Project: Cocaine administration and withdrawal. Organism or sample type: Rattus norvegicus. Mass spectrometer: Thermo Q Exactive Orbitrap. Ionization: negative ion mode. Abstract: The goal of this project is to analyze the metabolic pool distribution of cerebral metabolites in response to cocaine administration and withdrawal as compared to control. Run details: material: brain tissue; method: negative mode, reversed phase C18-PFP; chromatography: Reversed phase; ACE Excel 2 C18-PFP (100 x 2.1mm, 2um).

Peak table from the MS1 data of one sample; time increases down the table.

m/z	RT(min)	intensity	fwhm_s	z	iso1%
661.2	1.78	1.4e4	2	-	-
467.1	1.78	8.1e3	2	-	-
761.2	1.78	6.3e3	2	-	-
200.2	1.78	6.0e3	3	-	-
685.2	1.78	5.6e3	4	-	-
661.9	1.78	3.0e4	2	1	39
607.3	1.78	3.0e4	3	1	28
190.1	1.78	2.2e4	2	1	17
130.1	1.78	2.0e4	2	-	-
609.3	1.78	1.7e4	3	1	28
390.1	1.78	1.4e4	3	1	21
593.3	1.78	1.2e4	2	1	38
977.1	1.78	1.1e4	2	1	96
902.0	1.78	1.1e4	3	1	38
522.2	1.78	9.2e3	2	-	-
751.1	1.78	6.7e3	2	1	41
899.8	1.79	1.3e4	2	1	74
616.1	1.79	7.2e3	3	-	-
600.1	1.79	5.7e3	4	1	48
281.1	1.80	3.4e4	2	-	-
368.1	1.81	8.7e3	2	-	-
525.9	1.81	6.5e3	2	-	-
213.1	1.81	6.4e3	3	-	-
153.1	1.81	1.6e4	2	1	13
428.2	1.81	1.1e4	2	-	-
489.1	1.81	1.0e4	1	-	-
265.2	1.81	7.0e3	2	-	-
443.2	1.83	1.0e4	2	1	32
240.0	1.83	7.7e3	3	-	-
374.1	1.83	6.9e3	4	1	20
341.1	1.84	2.7e4	1	1	19
436.2	1.84	1.3e4	2	-	-
423.2	1.84	6.5e3	2	-	-
541.2	1.85	2.6e4	2	1	19
304.1	1.85	1.0e4	2	-	-
270.1	1.85	9.8e3	2	-	-
377.1	1.85	8.2e3	6	-	-
386.1	1.85	8.1e3	2	1	33
692.2	1.85	6.0e3	2	-	-
352.1	1.85	3.3e4	2	1	25
222.1	1.85	6.6e3	2	-	-
531.3	1.85	5.9e3	2	-	-
272.1	1.86	3.3e4	2	1	13
356.1	1.87	1.7e4	2	1	22
241.1	1.87	1.1e4	2	-	-
998.8	1.88	2.8e4	2	1	44
488.1	1.88	9.5e3	2	-	-
285.1	1.88	8.5e3	4	-	-
953.1	1.88	8.3e3	1	1	34
523.2	1.88	8.2e3	3	1	39
619.1	1.88	6.9e3	2	-	-
331.2	1.88	3.5e4	2	1	36
274.1	1.88	3.1e4	2	-	-
521.2	1.88	2.1e4	2	1	41
414.2	1.88	1.0e4	2	-	-
337.1	1.88	1.0e4	2	-	-
717.1	1.88	6.6e3	6	-	-
349.2	1.88	6.5e3	4	-	-
529.4	1.88	6.1e3	2	-	-
696.0	1.88	5.7e3	2	-	-
526.3	1.89	3.1e4	2	1	38
215.1	1.89	2.8e4	2	-	-
540.5	1.89	1.4e4	2	-	-
385.3	1.89	9.1e3	2	-	-
239.2	1.89	8.2e3	2	-	-
894.5	1.89	7.8e3	3	1	53
774.8	1.89	7.8e3	3	-	-
724.8	1.89	7.3e3	4	-	-
346.1	1.89	6.9e3	3	-	-
231.2	1.89	6.7e3	2	-	-
415.3	1.89	5.9e3	3	-	-
249.1	1.90	2.8e4	2	1	24
358.2	1.90	1.4e4	2	1	38
746.0	1.90	1.2e4	2	1	50
367.3	1.90	1.2e4	2	-	-
344.3	1.90	1.1e4	2	-	-
596.2	1.90	1.1e4	4	1	43
541.5	1.90	1.0e4	2	-	-
315.2	1.90	9.7e3	2	-	-
560.3	1.90	9.0e3	2	-	-
187.1	1.90	8.4e3	2	-	-
409.2	1.90	7.6e3	5	-	-
530.3	1.90	6.8e3	5	-	-
170.2	1.90	6.1e3	2	-	-
259.1	1.90	6.0e3	3	-	-
562.2	1.90	5.9e3	2	-	-
240.2	1.91	1.5e4	2	-	-
234.1	1.91	1.3e4	2	-	-
549.2	1.92	2.7e4	2	1	32
308.2	1.92	1.2e4	4	-	-
719.2	1.92	7.7e3	2	1	55
564.1	1.92	6.5e3	3	-	-
732.3	1.92	6.1e3	2	-	-
298.2	1.92	5.7e3	2	-	-
228.1	1.92	5.6e3	2	-	-
375.1	1.92	1.5e4	2	1	34
940.2	1.92	1.4e4	2	1	54
322.2	1.92	1.2e4	3	1	26
329.0	1.92	1.2e4	2	-	-
300.2	1.92	1.0e4	2	-	-
351.2	1.92	9.9e3	2	-	-
683.0	1.92	9.4e3	2	1	48
314.2	1.92	8.9e3	3	-	-
516.2	1.92	7.8e3	3	-	-
556.2	1.92	7.2e3	2	1	57
389.1	1.92	5.9e3	3	-	-
293.1	1.93	1.7e4	2	1	22
513.3	1.93	6.7e3	2	-	-
220.2	1.93	6.4e3	2	-	-
355.2	1.93	6.3e3	4	-	-
387.1	1.95	1.7e4	2	1	28
459.2	1.95	5.9e3	3	-	-
434.1	1.95	3.5e4	2	1	19
609.8	1.95	1.2e4	2	-	-
439.2	1.95	9.0e3	2	-	-
632.1	1.95	7.4e3	4	1	47
692.2	1.95	6.7e3	6	-	-
467.1	1.96	2.2e4	2	1	41
690.0	1.96	9.5e3	3	-	-
862.0	1.96	9.3e3	2	-	-
483.2	1.96	9.2e3	2	-	-
320.1	1.96	8.1e3	2	-	-
691.1	1.96	7.0e3	3	-	-
262.1	1.96	5.9e3	2	-	-
266.0	1.97	2.3e4	2	-	-
134.1	1.97	1.4e4	2	-	-
438.2	1.97	9.9e3	5	-	-
361.2	1.98	1.5e4	2	-	-
842.3	1.98	1.0e4	5	-	-
300.2	1.98	8.0e3	3	-	-
283.2	1.98	6.6e3	3	-	-
410.2	1.98	6.5e3	3	-	-
194.1	1.99	3.0e4	2	1	11
477.3	1.99	1.2e4	2	1	33
267.2	1.99	7.7e3	3	-	-
703.2	1.99	6.3e3	3	-	-
878.3	1.99	5.9e3	2	-	-
251.2	2.00	7.8e3	2	-	-
528.2	2.00	7.5e3	2	-	-
475.1	2.01	1.5e4	3	-	-
199.1	2.01	9.8e3	3	-	-
592.2	2.01	7.9e3	3	-	-
694.4	2.01	7.3e3	3	-	-
651.5	2.01	6.6e3	3	-	-
319.2	2.01	6.3e3	4	-	-
590.4	2.02	2.2e4	4	1	38
725.2	2.02	8.1e3	4	-	-
892.0	2.02	8.1e3	4	-	-
637.2	2.02	7.5e3	2	1	55
961.5	2.02	7.1e3	2	1	90
590.3	2.02	1.6e4	4	1	51
178.2	2.02	8.2e3	2	-	-
356.2	2.02	7.2e3	3	-	-
174.0	2.03	3.6e4	2	-	-
416.2	2.03	1.4e4	2	-	-
311.1	2.03	7.5e3	1	-	-
331.1	2.04	2.0e4	2	1	30
470.9	2.04	1.7e4	2	-	-
408.7	2.04	1.0e4	2	-	-
406.2	2.04	9.3e3	3	1	32
493.1	2.04	8.2e3	3	-	-
622.1	2.04	5.8e3	3	-	-
493.8	2.05	3.4e4	2	1	22
776.4	2.05	2.2e4	2	-	-
411.2	2.05	1.9e4	2	1	20
692.0	2.05	1.6e4	2	1	37
930.2	2.05	8.5e3	2	-	-
540.2	2.05	2.0e4	2	1	35
929.9	2.05	1.7e4	4	-	-
337.1	2.05	1.0e4	3	1	24
564.0	2.05	9.8e3	2	1	34
616.2	2.05	8.9e3	3	1	37
315.1	2.06	2.3e4	2	1	16
182.0	2.06	2.3e4	2	-	-
780.2	2.06	1.8e4	2	1	32
502.1	2.07	1.8e4	2	1	28
549.2	2.07	9.1e3	2	-	-
355.1	2.07	7.9e3	2	-	-
486.3	2.07	7.5e3	2	-	-
217.2	2.07	6.1e3	2	-	-
395.2	2.08	1.7e4	2	-	-
455.3	2.08	6.4e3	2	-	-
310.2	2.08	6.4e3	2	-	-
267.2	2.08	6.2e3	3	-	-
416.2	2.08	1.3e4	2	-	-
434.1	2.08	9.3e3	2	-	-
484.3	2.08	5.9e3	3	-	-
409.1	2.08	5.8e3	6	-	-
480.3	2.08	5.7e3	2	-	-
387.3	2.08	5.7e3	2	-	-
653.0	2.09	1.7e4	2	1	36
864.1	2.09	1.1e4	2	1	62
399.1	2.10	1.9e4	2	1	20
181.1	2.10	9.8e3	2	-	-
728.1	2.10	9.5e3	2	-	-
677.2	2.10	8.0e3	2	1	49
675.2	2.10	7.8e3	3	-	-
377.9	2.10	7.7e3	1	-	-
538.1	2.10	7.5e3	2	-	-
539.0	2.10	6.8e3	3	-	-
689.4	2.10	6.5e3	2	-	-
676.3	2.10	5.8e3	3	-	-
212.1	2.11	2.4e4	2	1	21
260.1	2.11	2.0e4	3	-	-
545.0	2.12	3.5e4	2	1	33
845.1	2.12	1.4e4	2	-	-
288.2	2.12	1.2e4	3	1	25
707.2	2.12	1.2e4	2	1	44
576.2	2.12	1.2e4	5	1	45
568.9	2.12	1.0e4	1	-	-
551.2	2.12	1.0e4	2	-	-
645.1	2.12	2.2e4	2	1	44
735.0	2.12	1.8e4	3	-	-
737.3	2.12	1.3e4	2	1	51
387.1	2.12	1.0e4	2	-	-
682.3	2.12	9.2e3	3	-	-
558.1	2.12	8.5e3	2	-	-
906.0	2.12	5.8e3	2	-	-
617.2	2.12	5.7e3	4	1	62
943.7	2.13	1.8e4	2	-	-
699.1	2.13	1.0e4	4	-	-
598.1	2.13	8.4e3	2	1	55
959.4	2.13	8.3e3	3	1	46
672.2	2.13	6.9e3	3	-	-
717.3	2.13	6.7e3	4	-	-
342.2	2.13	6.1e3	2	-	-
944.0	2.13	2.5e4	2	1	73
743.8	2.13	2.5e4	2	-	-
153.1	2.13	1.9e4	2	-	-
921.7	2.13	1.3e4	2	-	-
797.2	2.13	1.2e4	3	-	-
353.4	2.13	1.1e4	2	-	-
394.2	2.13	9.7e3	2	-	-
152.1	2.13	7.0e3	2	-	-
947.7	2.13	6.8e3	6	-	-
726.9	2.14	3.4e4	2	1	23
392.0	2.14	2.4e4	2	1	28
524.0	2.14	1.6e4	2	-	-
454.1	2.14	1.5e4	3	-	-
315.1	2.14	1.4e4	2	-	-
798.1	2.14	1.2e4	2	1	53
587.4	2.14	9.7e3	3	-	-
920.9	2.14	8.8e3	4	-	-
883.9	2.14	6.9e3	3	-	-
401.2	2.14	6.7e3	4	-	-
648.5	2.15	3.4e4	2	1	34
395.2	2.15	2.9e4	2	-	-
439.3	2.15	2.8e4	2	1	23
658.1	2.15	2.1e4	2	1	18
254.1	2.15	1.7e4	2	-	-
954.1	2.15	1.4e4	1	-	-
640.1	2.15	1.3e4	3	-	-
793.2	2.15	1.2e4	3	-	-
752.9	2.15	1.2e4	2	-	-
792.4	2.15	1.1e4	4	-	-
772.9	2.15	9.5e3	3	-	-
625.3	2.15	9.2e3	4	-	-
278.2	2.15	8.9e3	1	-	-
762.4	2.15	8.6e3	2	-	-
647.4	2.15	8.2e3	3	-	-
242.1	2.15	7.9e3	2	-	-
664.4	2.15	7.9e3	3	1	69
438.4	2.15	7.6e3	3	-	-
231.1	2.15	7.6e3	3	-	-
588.2	2.15	7.5e3	2	1	46
297.1	2.15	7.0e3	2	-	-
671.2	2.15	6.2e3	4	-	-
767.5	2.15	5.8e3	2	-	-
510.3	2.15	5.8e3	3	-	-
731.2	2.16	3.2e4	1	1	31
643.3	2.16	2.1e4	2	1	55
608.2	2.16	2.0e4	2	1	36
791.9	2.16	1.5e4	3	-	-
604.0	2.16	1.4e4	2	1	35
415.1	2.16	1.4e4	2	-	-
275.1	2.16	1.3e4	2	1	24
795.6	2.16	1.1e4	4	-	-
474.4	2.16	1.0e4	3	-	-
330.1	2.16	7.5e3	4	-	-
463.2	2.16	7.0e3	4	-	-
250.1	2.16	6.6e3	4	-	-
760.9	2.16	6.5e3	2	-	-
496.2	2.16	6.1e3	4	1	50
638.3	2.16	3.4e4	2	1	57
559.2	2.16	3.1e4	3	-	-
434.2	2.16	3.0e4	2	1	25
253.1	2.16	2.1e4	2	-	-
706.2	2.16	1.5e4	2	-	-
849.5	2.16	1.3e4	2	-	-
548.1	2.16	1.3e4	2	-	-
850.4	2.16	1.2e4	2	-	-
473.2	2.16	1.2e4	3	-	-
615.9	2.16	1.1e4	3	-	-
697.3	2.16	9.1e3	3	1	68
696.3	2.16	8.8e3	4	-	-
433.3	2.16	8.5e3	3	-	-
475.3	2.16	8.5e3	3	1	41
884.3	2.16	7.9e3	5	-	-
905.2	2.16	7.7e3	3	-	-
116.1	2.16	7.4e3	2	-	-
641.6	2.16	6.7e3	3	-	-
263.2	2.16	6.6e3	3	-	-
787.0	2.16	6.2e3	3	-	-
450.2	2.16	6.1e3	2	-	-
316.2	2.16	6.0e3	4	-	-
457.2	2.16	6.0e3	3	-	-
226.1	2.16	5.6e3	2	-	-
340.1	2.17	2.7e4	2	1	22
500.3	2.17	2.5e4	2	1	43
844.2	2.17	2.0e4	1	1	44
178.1	2.17	1.8e4	3	-	-
339.3	2.17	1.5e4	2	-	-
637.3	2.17	1.4e4	2	-	-
528.2	2.17	9.7e3	2	-	-
785.7	2.17	9.1e3	4	-	-
656.2	2.17	8.8e3	3	-	-
868.2	2.17	8.7e3	2	1	64
374.2	2.17	8.5e3	3	-	-
655.2	2.17	8.3e3	3	-	-
864.3	2.17	8.1e3	2	-	-
371.3	2.17	7.8e3	4	-	-
349.3	2.17	7.6e3	3	-	-
467.2	2.17	7.6e3	3	-	-
641.1	2.17	7.4e3	5	-	-
592.3	2.17	6.9e3	3	-	-
303.2	2.17	6.1e3	3	-	-
900.8	2.17	6.0e3	3	-	-
485.2	2.17	5.9e3	3	-	-
975.5	2.17	5.9e3	3	-	-
445.1	2.17	1.7e4	2	1	42
630.1	2.17	1.2e4	3	-	-
673.2	2.17	9.2e3	3	1	45
680.1	2.17	8.8e3	3	1	60
302.2	2.17	8.6e3	2	-	-
249.1	2.17	8.1e3	2	-	-
770.0	2.17	8.0e3	2	-	-
324.3	2.17	7.9e3	3	-	-
770.9	2.17	7.8e3	2	-	-
376.2	2.17	6.3e3	2	-	-
974.8	2.17	6.3e3	3	-	-
509.2	2.17	5.9e3	2	-	-
582.1	2.17	5.9e3	2	-	-
701.3	2.17	5.7e3	3	-	-
350.2	2.18	3.4e4	2	1	25
241.1	2.18	3.1e4	2	-	-
859.2	2.18	1.9e4	3	1	58
301.1	2.18	1.7e4	3	-	-
551.2	2.18	1.4e4	2	1	54
632.1	2.18	1.3e4	2	-	-
505.1	2.18	1.2e4	2	1	49
646.4	2.18	1.2e4	3	-	-
370.2	2.18	9.3e3	2	-	-
651.3	2.18	8.8e3	3	1	59
653.2	2.18	8.1e3	3	-	-
726.2	2.18	7.3e3	2	-	-
481.1	2.18	7.0e3	4	-	-
857.2	2.18	6.8e3	3	1	76
885.2	2.18	6.5e3	5	-	-
281.2	2.18	6.4e3	3	-	-
675.3	2.18	6.1e3	5	-	-
260.2	2.19	1.3e4	2	-	-
926.4	2.19	1.2e4	3	1	39
866.2	2.19	6.9e3	3	-	-
779.1	2.19	6.5e3	3	1	68
756.1	2.19	6.2e3	3	-	-
761.3	2.19	5.9e3	4	-	-
444.2	2.19	5.8e3	3	-	-
265.1	2.20	2.6e4	2	1	13
420.2	2.20	1.3e4	2	-	-
580.1	2.20	6.4e3	3	-	-
288.1	2.21	1.2e4	2	-	-
666.2	2.21	8.5e3	2	-	-
421.2	2.21	7.8e3	3	-	-
297.1	2.21	1.2e4	2	-	-
654.0	2.22	1.7e4	2	-	-
712.2	2.22	1.5e4	2	-	-
454.2	2.22	1.1e4	2	-	-
378.2	2.22	1.0e4	3	-	-
737.3	2.22	9.4e3	2	1	53
396.2	2.22	9.1e3	2	-	-
773.0	2.22	8.0e3	3	1	52
963.2	2.22	6.3e3	4	1	58
757.1	2.22	5.8e3	2	1	61
719.2	2.23	3.3e4	2	1	54
735.1	2.23	1.9e4	3	-	-
368.1	2.23	1.7e4	2	-	-
416.3	2.23	1.5e4	2	1	44
741.2	2.23	7.9e3	5	1	63
818.2	2.23	7.7e3	3	1	44
392.1	2.23	7.1e3	2	-	-
836.5	2.23	6.6e3	4	-	-
749.1	2.23	6.3e3	2	-	-
584.1	2.23	6.1e3	2	-	-
458.1	2.24	1.3e4	2	1	34
461.1	2.24	1.1e4	3	-	-
772.0	2.24	7.9e3	3	-	-
730.2	2.24	6.3e3	3	-	-
924.5	2.24	5.7e3	3	-	-
606.0	2.25	2.1e4	2	-	-
373.1	2.25	1.8e4	2	-	-
